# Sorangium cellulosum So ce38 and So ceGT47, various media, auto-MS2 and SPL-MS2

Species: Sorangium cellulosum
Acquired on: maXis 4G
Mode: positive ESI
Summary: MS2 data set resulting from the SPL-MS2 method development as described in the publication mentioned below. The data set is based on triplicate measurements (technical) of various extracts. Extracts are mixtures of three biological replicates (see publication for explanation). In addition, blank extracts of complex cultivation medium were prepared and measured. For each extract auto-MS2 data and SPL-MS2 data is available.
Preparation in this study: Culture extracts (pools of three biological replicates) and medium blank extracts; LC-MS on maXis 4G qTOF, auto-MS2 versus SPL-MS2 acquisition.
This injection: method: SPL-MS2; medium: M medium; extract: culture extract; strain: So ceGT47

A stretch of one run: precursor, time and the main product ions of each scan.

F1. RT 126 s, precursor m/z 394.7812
Mass,Relative
175.1201,559
185.1647,845
198.1237,780
212.1046,303
216.0982,266
226.1193,1000
240.1339,789
258.1101,358
258.1447,372
269.1604,355
286.1864,405
303.2128,559
323.1705,398
323.8419,444
324.1752,381
327.1294,470
327.1670,299
328.1139,299
345.1371,345
355.1618,549
379.2018,296
379.6943,697
380.1924,335
388.2058,457

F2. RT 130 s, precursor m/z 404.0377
Mass,Relative
175.1193,407
185.1649,628
186.1678,165
198.1233,453
213.1597,242
216.0966,359
226.1195,605
241.0818,290
258.1062,168
274.1592,178
301.1609,234
327.1270,321
331.2240,168
338.1412,204
338.1817,232
345.1369,193
355.1642,209
384.6876,282
390.2092,262
393.2073,183
393.6964,471
402.2084,1000

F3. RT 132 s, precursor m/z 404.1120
Mass,Relative
175.1196,666
185.1646,812
198.1258,373
213.1592,364
226.1178,1000
258.1068,452
268.1422,349
314.1934,415
323.8407,355
327.1305,339
333.1783,745
338.1798,421
344.2263,452
345.1406,633
355.1636,573
372.6863,373
384.6894,367
390.2084,385
393.6984,597
394.8955,527
402.2087,930

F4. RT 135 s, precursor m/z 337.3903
Mass,Relative
173.1287,220
184.1104,58
185.1660,134
201.1242,291
214.1212,56
226.1225,65
228.1703,52
244.1281,229
261.1562,1000
262.1575,107
282.1800,58

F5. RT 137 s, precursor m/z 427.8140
Mass,Relative
185.1639,405
226.1187,592
246.1550,268
251.1137,294
309.1793,381
318.1722,599
327.9486,371
337.2146,749
355.1626,268
356.1673,284
356.8568,391
402.2098,308
403.8948,933
404.2316,538
408.2031,278
418.2367,1000
425.2274,257

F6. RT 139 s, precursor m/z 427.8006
Mass,Relative
185.1647,497
226.1176,881
236.1509,445
246.1555,373
318.1705,715
339.1909,383
342.2132,658
355.1635,487
356.8577,705
357.1910,492
363.2204,425
373.6989,513
385.4631,518
403.8950,560
404.2277,1000
408.2046,389
418.2379,741

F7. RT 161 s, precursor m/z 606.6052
Mass,Relative
344.9475,144
357.2252,117
400.2641,191
403.2056,111
405.7253,101
405.9817,174
412.7397,158
426.2491,116
474.2414,218
492.7567,117
505.2394,148
506.2208,101
513.2820,118
521.7875,161
524.1949,228
527.2905,145
548.3044,153
548.7969,218
557.3080,1000
557.8108,581
558.3145,217
558.8136,163
562.2575,142
570.7664,179
587.3227,148
597.7676,289
598.2694,185
598.7672,117

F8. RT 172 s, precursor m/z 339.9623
Mass,Relative
225.1687,58
244.0967,100
253.1290,61
261.1230,144
278.1488,58
286.1203,54
298.1882,90
303.1448,1000
304.1465,169
320.1712,436
321.1735,154

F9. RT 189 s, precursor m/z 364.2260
Mass,Relative
169.1345,35
185.1041,72
187.1084,225
201.1235,41
209.1754,29
211.1457,70
212.1549,41
236.1382,43
239.1514,31
253.1659,1000
254.1695,185
270.1923,446
271.1945,104
279.1799,45
284.1705,33
285.1830,37
312.2039,76
322.1870,29
324.2384,59
327.2368,29
329.2290,34
330.2330,39
339.2152,41
340.1981,47
341.1910,37
341.2661,159
352.2336,98
357.2250,34

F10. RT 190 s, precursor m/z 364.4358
Mass,Relative
187.1077,305
201.1240,57
211.1529,77
225.1699,72
236.1428,54
253.1655,1000
254.1684,138
270.1922,497
279.1820,67
304.9359,59
312.2049,80
313.2368,62
322.1839,63
329.2275,77
331.1969,55
335.2077,58
339.9473,53
341.2644,82
352.2346,83
360.1512,57

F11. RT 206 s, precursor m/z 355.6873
Mass,Relative
157.1342,61
169.1336,179
175.1199,243
184.1075,88
185.1306,69
197.1283,128
208.1068,50
209.0921,209
210.0966,60
211.1446,68
214.1198,44
215.1146,117
225.1333,49
226.1194,243
232.1416,98
236.1395,56
243.1451,218
254.1126,44
260.1389,58
269.1602,109
286.1693,45
287.1701,50
298.1783,64
311.1754,86
312.1668,689
313.1706,205
329.1931,1000
330.1966,127

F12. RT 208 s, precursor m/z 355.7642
Mass,Relative
169.0968,60
169.1337,267
175.1201,135
184.1091,60
185.1288,146
197.1288,174
209.0931,165
215.1152,93
225.1365,62
226.1185,274
243.1455,232
262.1539,63
269.1626,96
312.1661,723
313.1693,138
329.1932,1000
330.1949,145
335.7130,126
337.8884,88
340.1809,72
340.8566,85
341.1903,89

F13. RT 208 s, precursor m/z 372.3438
Mass,Relative
157.0970,67
159.1137,60
173.1288,64
185.0945,44
187.1086,166
201.1241,104
213.1589,61
226.1545,132
244.1657,1000
245.1681,115
282.1796,57
295.1772,33
300.1921,118
313.1873,41
331.1985,551
332.2020,121
333.1990,46
341.1842,31

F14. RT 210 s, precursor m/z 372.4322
Mass,Relative
159.1131,163
185.1638,67
187.1074,207
201.1234,200
213.1604,69
226.1569,135
244.1656,1000
245.1692,209
282.1834,100
300.1902,155
301.1921,81
314.6679,63
320.3864,75
331.1976,505
355.8940,96
366.2441,107
369.2112,75

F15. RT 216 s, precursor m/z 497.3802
Mass,Relative
182.0814,472
185.0911,115
224.1027,122
237.1237,152
253.1667,1000
254.1694,162
265.1178,230
270.1926,518
283.1290,532
284.1316,79
315.1656,165
325.1512,141
333.2097,160
341.2661,340
347.2057,162
348.1550,165
352.2346,140
369.2610,443
370.2636,105
374.7260,107
383.7330,182
384.2349,85
397.7292,275
398.2300,95
416.2133,105
466.2532,82
479.2619,163
479.7616,113

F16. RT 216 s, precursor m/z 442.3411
Mass,Relative
171.1494,275
183.1481,163
185.1652,1000
186.1667,138
199.1437,145
209.0935,129
211.1443,560
213.1604,563
216.1343,566
226.1178,418
243.1460,343
246.1449,305
310.2124,464
311.2126,135
312.1668,145
313.1497,165
315.2013,162
330.1772,272
347.2010,145
370.2444,337
384.2399,129
409.2827,198
419.7789,294
420.2808,155
425.2851,146
429.2454,266
436.7321,137
438.3063,211

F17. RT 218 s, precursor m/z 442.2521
Mass,Relative
171.1495,216
183.1492,368
185.1650,1000
186.1683,316
199.1451,214
208.1076,290
209.0916,260
211.1446,565
213.1598,684
216.1347,677
226.1189,345
243.1457,437
246.1451,406
280.1662,223
297.1933,219
310.2120,724
311.2107,229
313.1485,246
330.1759,296
342.2115,280
347.2010,296
370.2439,345
371.2408,254
419.7783,399
420.2805,218
429.2449,314
436.7340,236
438.3080,232

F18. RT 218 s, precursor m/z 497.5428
Mass,Relative
165.0556,191
182.0813,326
185.0930,154
203.1017,126
219.1135,115
242.1147,123
253.1659,1000
254.1685,181
263.1793,121
270.1920,691
283.1288,592
306.6759,116
315.1659,181
325.1501,219
333.7091,112
341.2648,203
342.2685,105
347.2061,189
348.1557,229
369.2617,433
370.2640,107
374.7266,189
383.7301,233
388.7221,128
397.7307,303
466.2509,143
479.2617,278
479.7625,200

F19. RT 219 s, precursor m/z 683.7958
Mass,Relative
199.1805,42
226.1191,146
227.1225,38
227.1753,95
228.1794,35
243.1092,54
244.0942,29
255.0637,29
261.1187,66
268.1662,18
326.2446,31
341.1461,114
341.2186,18
342.1451,17
358.1722,1000
358.2303,21
359.1732,125
360.1801,19
440.2172,25
454.2665,43
455.2635,18
457.2400,53
458.2423,23
551.2798,24
666.3403,18
680.3544,18

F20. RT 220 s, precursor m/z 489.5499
Mass,Relative
165.0554,105
182.0815,431
185.0927,110
226.1179,126
253.1658,1000
254.1696,142
265.1184,152
270.1920,564
271.1956,115
283.1290,464
284.1323,119
299.1714,219
339.2073,234
341.2664,301
348.1539,261
352.2346,172
369.2605,529
370.2638,125
375.7354,219
376.2375,117
381.2252,106
389.7321,153
390.2330,102
452.2565,350
452.5068,215
471.2638,121
471.7652,160
485.7549,134

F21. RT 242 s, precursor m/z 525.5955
Mass,Relative
171.1492,163
199.1441,130
211.1446,82
217.1320,305
245.1292,247
252.1338,90
264.1459,177
292.1407,311
293.1443,84
303.1630,1000
317.1608,418
317.6628,208
318.1637,118
320.1357,86
345.2019,94
352.6976,298
353.1978,106
361.1977,303
362.1980,77
366.6941,300
367.1962,196
389.1933,812
390.1975,190
426.2234,364
426.7276,197
427.2289,91
463.2513,173
508.2688,173

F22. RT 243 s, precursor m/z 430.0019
Mass,Relative
253.1664,1000
254.1685,186
257.1795,119
261.0905,112
270.1933,534
318.1488,177
324.2342,113
338.1220,125
341.1944,119
341.2666,156
352.2350,146
364.2206,108
369.2620,139
426.2810,111
426.3158,121

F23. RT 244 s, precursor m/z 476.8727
Mass,Relative
157.1335,198
169.1336,558
170.1383,185
184.1082,215
185.1291,327
197.1285,468
209.0921,594
211.1450,183
217.0840,205
226.1187,727
227.1204,212
243.1457,695
249.1243,201
266.1590,305
269.1611,251
277.1174,199
294.1555,1000
311.1737,623
342.2118,193
344.1726,221
346.6710,202
377.8738,180
410.7164,177
413.2294,316
415.7121,213
439.2662,286
441.2223,280
467.7428,276

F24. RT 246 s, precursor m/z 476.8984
Mass,Relative
169.1341,290
185.1284,438
197.1291,358
217.1377,1000
226.1192,449
233.1477,238
243.1456,433
245.1314,517
269.1600,249
294.1563,329
311.1739,302
375.2226,190
410.7213,293
415.7112,265
416.2310,284
437.7474,365
441.2244,290
452.9159,193
461.9012,209
464.2555,229
467.2668,186

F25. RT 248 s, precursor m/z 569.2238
Mass,Relative
199.1086,159
227.1027,230
239.1134,102
249.0975,76
257.1246,263
259.0914,104
266.1241,60
342.2002,58
350.1466,57
356.1453,386
358.1603,100
359.1613,60
367.1733,123
368.1553,148
385.1829,125
417.2096,137
426.2147,78
427.2170,54
455.2133,333
456.2186,75
467.7358,206
468.2353,106
476.7397,1000
477.2408,530
477.7439,119
496.2808,55
498.2672,124
510.2806,61

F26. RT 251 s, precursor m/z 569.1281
Mass,Relative
227.1037,191
239.1128,93
257.1244,234
259.0909,128
308.1727,82
350.1479,76
354.2112,88
356.1442,334
357.1468,86
358.1650,114
367.1719,166
368.1559,85
374.8667,112
385.1822,159
391.7401,85
412.2443,112
417.2091,154
427.2203,95
452.9149,78
455.2137,207
467.7354,214
468.2334,131
476.7397,1000
477.2401,574
477.7393,171
496.2824,228
540.2990,78
554.2833,80

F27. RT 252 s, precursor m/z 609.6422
Mass,Relative
185.1285,89
217.1338,65
242.1147,116
245.1275,38
258.1440,56
276.1548,103
313.1527,66
315.1683,40
330.1758,66
415.1928,84
424.1844,51
434.7288,56
441.2096,135
443.7349,1000
444.2376,308
444.7386,118
445.2357,93
446.2603,53
457.2387,41
467.2229,63
484.2508,48
495.2178,53
512.2452,108
517.2687,266
517.7717,96
518.2708,100
574.3221,70
583.3136,48

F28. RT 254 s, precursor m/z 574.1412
Mass,Relative
209.1045,87
212.1029,332
230.1140,91
244.0930,137
261.1197,583
266.1269,98
280.1687,90
296.1238,105
298.1754,167
308.1713,805
309.1741,124
324.1179,215
341.1451,681
342.1470,111
351.2143,324
358.1719,1000
359.1748,165
374.8670,126
376.2310,79
379.2076,858
380.2115,214
381.2352,128
411.2579,81
447.2694,96
476.2597,160
487.9341,111
488.2650,119
535.7698,81

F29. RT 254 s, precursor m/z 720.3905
Mass,Relative
243.1087,75
249.1597,1000
250.1624,153
258.1088,79
260.1965,102
277.1545,426
278.1580,73
300.1326,74
348.1904,130
405.1752,61
405.2125,75
407.2644,101
412.1413,55
519.2534,55
536.3085,111
562.7705,127
563.2721,95
564.2643,54
573.7756,87
582.2858,167
582.7868,127
619.3096,58
638.8293,129
639.3311,63
647.3441,90
664.3613,88
665.3688,54
718.3747,56

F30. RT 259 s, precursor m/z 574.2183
Mass,Relative
215.1415,78
217.1347,78
240.1342,181
242.1153,83
243.1711,73
245.1294,80
258.1448,69
260.1964,287
302.1501,89
313.1498,123
330.1771,110
371.2275,91
389.2374,139
415.1943,71
428.2106,63
441.2088,97
443.7371,177
486.2588,71
491.2669,98
491.7632,104
500.2774,1000
500.7785,475
501.2799,136
512.2463,189
513.2520,77
517.7701,90
560.3099,75
560.5609,85

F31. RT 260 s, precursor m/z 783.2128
Mass,Relative
199.1805,20
226.1188,129
227.1214,12
227.1758,112
228.1788,16
244.0922,23
261.1194,38
326.2436,216
327.2471,49
341.1458,64
358.1723,1000
359.1747,177
360.1759,23
397.3164,21
425.3115,56
426.3138,13
457.2393,79
458.2426,19
556.3088,10
650.4199,10

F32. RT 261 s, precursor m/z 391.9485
Mass,Relative
198.1242,63
199.1806,468
200.1819,58
211.1445,58
213.1610,65
226.1189,251
227.0654,108
227.1754,1000
228.1787,141
239.1085,61
243.1077,175
244.0937,147
244.1264,79
252.1327,57
261.1183,71
289.1184,59
324.1188,99
326.2432,339
327.2482,54
339.1998,54
341.1465,304
358.1714,273
359.1714,58
370.7058,104
380.2093,53

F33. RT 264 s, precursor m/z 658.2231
Mass,Relative
185.0925,75
246.1812,113
249.1597,257
250.1644,91
251.1678,63
271.0625,72
277.1543,129
296.1239,143
297.1273,68
314.1339,85
397.1715,64
415.1841,189
456.3178,453
457.3199,81
478.2998,63
489.2977,68
510.7892,149
511.2898,92
519.7943,1000
520.2952,765
520.7946,284
527.3499,62
555.2735,89
565.2582,69
576.3362,86
583.2687,63
624.4056,194
625.4108,148

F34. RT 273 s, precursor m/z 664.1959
Mass,Relative
199.1084,116
211.1456,103
227.1030,214
266.1256,125
340.1861,99
356.1453,297
455.2126,230
458.7281,115
459.2288,99
467.7347,115
468.2379,166
469.2293,149
473.7522,124
515.2686,116
518.2336,247
524.2778,174
524.7771,105
532.2647,93
541.2678,127
568.2957,144
598.2885,213
598.7861,226
599.2877,98
607.2941,1000
607.7968,576
608.2981,244
646.2933,112
655.3270,118

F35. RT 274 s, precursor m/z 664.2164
Mass,Relative
227.1013,209
239.1135,124
356.1443,291
358.1707,155
417.2103,129
429.7230,145
451.4429,124
455.2107,196
458.7291,124
467.7345,255
469.2335,118
502.2682,112
518.2341,284
518.9514,178
524.2744,209
563.5501,107
563.8015,206
568.2950,166
597.8139,132
598.2923,149
598.7857,310
599.2836,190
607.2960,1000
607.7956,722
608.2998,290
646.2917,150
654.8273,117
655.3323,164

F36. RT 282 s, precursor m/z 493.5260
Mass,Relative
171.1494,68
199.1441,91
215.1032,45
215.1387,108
226.1181,195
229.1189,47
231.1010,72
231.1702,306
235.1442,1000
236.1472,148
243.1448,249
247.1110,55
249.1229,189
250.1276,73
259.0913,115
263.1384,464
264.1418,121
269.1841,54
277.1177,180
339.2028,56
353.2057,51
359.2636,54
362.2108,54
404.7576,80
406.1591,86
415.2307,49
467.2615,53
486.2216,61

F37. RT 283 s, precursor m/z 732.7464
Mass,Relative
185.1643,115
197.1294,62
211.1440,50
213.1598,422
214.1621,61
310.2125,38
325.1862,77
326.1832,80
326.2434,101
427.2311,57
462.7118,35
514.2605,86
521.2527,44
554.2554,62
561.2637,79
561.7702,65
569.7776,1000
570.2792,538
570.7791,241
571.2813,49
585.2969,79
586.2994,44
617.8080,38
626.3193,522
626.8206,376
627.3209,179
627.8195,51
700.3240,85

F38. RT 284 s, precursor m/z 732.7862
Mass,Relative
185.1648,95
213.1593,428
214.1613,72
325.1873,75
326.1833,79
326.2444,133
408.2142,92
409.2162,98
456.2872,348
456.7873,62
496.2743,61
514.2645,113
554.2566,70
561.2660,91
561.7650,59
569.7773,1000
570.2786,728
570.7782,261
571.2793,66
585.2993,91
615.5489,69
617.8134,70
626.3188,557
626.8206,337
627.3201,160
627.8197,61
687.3790,55
700.3214,67

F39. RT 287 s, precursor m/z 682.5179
Mass,Relative
199.1812,1000
200.1838,204
227.1759,606
229.1173,221
313.1134,212
342.2029,299
344.1897,227
400.1454,258
428.2717,206
511.5112,431
512.0133,270
542.0373,410
542.2899,416
542.5354,229
556.7650,264
579.2914,412
637.9793,214
638.6560,266
638.9911,214
643.8176,390
644.3247,258
670.3418,218

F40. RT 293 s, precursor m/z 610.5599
Mass,Relative
191.1176,66
199.1078,232
219.1147,70
227.1028,630
228.1015,108
231.1157,62
263.1398,46
277.1179,255
295.1328,134
296.1287,53
298.1391,68
374.1693,67
375.1728,68
392.1810,1000
393.1850,227
417.2117,58
445.2036,61
463.2191,120
476.7379,81
477.2398,56

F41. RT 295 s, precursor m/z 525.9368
Mass,Relative
157.1337,229
169.1341,561
185.1289,605
197.1291,810
209.0926,392
211.1440,210
226.1188,741
227.1034,271
243.1460,1000
244.1480,252
253.1202,235
269.1622,308
294.1559,938
311.1723,765
413.2290,229
417.2237,421
420.2044,210
422.2405,298
426.8929,344
439.2659,399
441.2250,207

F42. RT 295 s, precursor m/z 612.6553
Mass,Relative
223.1084,574
233.1668,86
240.0974,87
242.1505,176
243.1455,84
249.1601,1000
250.1640,281
257.1249,126
277.1551,888
278.1576,129
328.2344,112
354.1796,91
356.2302,103
371.2033,165
405.2122,88
409.2199,123
417.7262,88
425.2089,88
456.2911,127
474.2689,125
474.7690,86
482.2343,222
484.2862,89
521.3085,87
541.2703,126
557.3038,94
578.3264,216
595.3172,174

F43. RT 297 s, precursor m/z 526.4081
Mass,Relative
191.1183,282
199.1082,287
201.0882,161
219.1136,204
227.1029,1000
228.1061,123
233.1661,79
240.1348,102
242.1863,162
249.1232,126
261.1593,74
277.1188,245
347.1919,437
363.6945,103
372.6998,242
373.2017,98
374.1709,841
375.1736,212
381.7050,93
408.2190,100
417.2239,964
417.7249,676
418.2258,153
459.2597,122
460.2735,102
487.2542,220
488.2575,96
518.2965,110

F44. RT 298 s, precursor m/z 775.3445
Mass,Relative
185.1653,116
213.1604,622
214.1628,125
312.2285,1000
313.2314,214
325.1873,60
372.7022,51
397.3175,134
417.2243,213
417.7254,83
418.2280,71
425.3123,159
427.2304,77
514.2643,58
554.2568,68
554.7587,70
562.7692,582
563.2697,503
563.7709,161
564.2723,68
571.2852,153
619.3122,271
619.8118,292
620.3132,89
668.8472,89
669.8471,51
686.3100,109
687.3146,68

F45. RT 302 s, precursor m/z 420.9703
Mass,Relative
171.1132,66
181.0972,96
185.1288,54
199.1090,109
199.1812,457
200.1836,79
216.1349,58
227.1758,881
228.1770,144
238.1190,419
239.1231,61
239.1763,42
256.1293,396
257.1347,50
284.1966,67
289.1889,174
298.2126,1000
299.2155,224
323.2064,52
327.2027,270
328.2048,55
341.2175,130
351.2025,44
355.1974,160
369.2127,109
369.2864,103
376.2395,65
397.2810,131

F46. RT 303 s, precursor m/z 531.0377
Mass,Relative
156.0794,97
191.1181,258
199.1073,305
219.1127,145
221.1061,88
227.1109,517
228.1053,77
233.1660,103
239.1142,127
249.0985,87
249.1214,77
261.1603,96
267.1090,236
277.1180,172
338.1461,162
356.1562,474
357.1590,74
374.1712,404
377.1826,240
380.1932,91
381.1931,89
390.1991,86
421.7056,1000
422.2065,503
422.7077,105
457.2227,78
469.2401,140
499.2673,107

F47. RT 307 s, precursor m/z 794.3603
Mass,Relative
243.1089,149
249.1607,123
260.1962,106
277.1550,119
283.1438,709
284.1479,208
311.1395,1000
312.1421,154
407.2645,114
424.2234,337
425.2241,165
495.2611,105
536.3068,121
582.2852,120
604.9917,123
605.3228,146
638.8309,376
639.3298,253
681.3748,108
682.0109,116
720.3646,150
720.8583,174
721.3640,118
734.0276,156
734.3646,151
775.4051,106
785.3947,186
785.7282,163

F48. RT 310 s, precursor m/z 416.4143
Mass,Relative
172.0966,98
176.1048,70
177.0917,82
187.1122,102
194.1191,130
204.1016,73
205.0876,190
214.1239,66
215.1075,643
216.1100,94
243.1025,572
256.0977,145
260.1288,68
261.1120,478
262.1165,85
274.1078,938
275.1107,202
278.1394,1000
279.1237,114
279.1419,196
283.0604,61
292.1178,222
296.1498,539
297.1528,134
314.1380,70
380.1476,54
394.9150,56
398.1588,81

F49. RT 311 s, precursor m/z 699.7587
Mass,Relative
185.1292,68
199.1069,83
227.1029,193
356.1458,225
357.1495,45
417.2120,86
455.2140,105
458.7289,55
459.2312,48
467.7344,148
468.2370,72
518.2363,108
536.2757,153
536.7750,56
541.2685,79
541.7708,54
568.2979,63
598.2868,131
598.7869,137
599.2832,94
607.2952,1000
607.7973,807
608.2998,216
608.7972,66
609.8090,89
646.2948,46
663.8381,56
664.3417,45

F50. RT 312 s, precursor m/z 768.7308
Mass,Relative
199.1096,100
227.1765,137
267.1488,114
274.1074,128
298.2140,353
299.2188,79
302.1033,66
314.1339,67
369.2854,123
373.2072,1000
374.2111,190
395.2668,75
397.2816,141
398.1588,174
399.1619,78
416.1707,249
448.2156,73
472.2792,97
542.2512,68
565.2488,87
574.2577,130
574.7640,86
614.7866,168
615.2928,84
615.7927,68
623.7926,143
680.3365,104
723.8548,103

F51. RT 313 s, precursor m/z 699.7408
Mass,Relative
227.1033,89
229.1572,71
256.0970,69
274.1054,92
292.1168,68
302.1022,90
320.1124,737
352.1397,217
356.1427,178
417.2090,75
427.2166,69
446.2290,83
455.2123,197
467.7356,123
468.2379,97
470.2545,69
518.2357,177
536.2744,224
536.7776,171
541.3351,75
598.2903,83
599.2848,120
607.2966,1000
607.7958,629
608.2967,213
609.8091,184
629.2656,78
646.2911,90
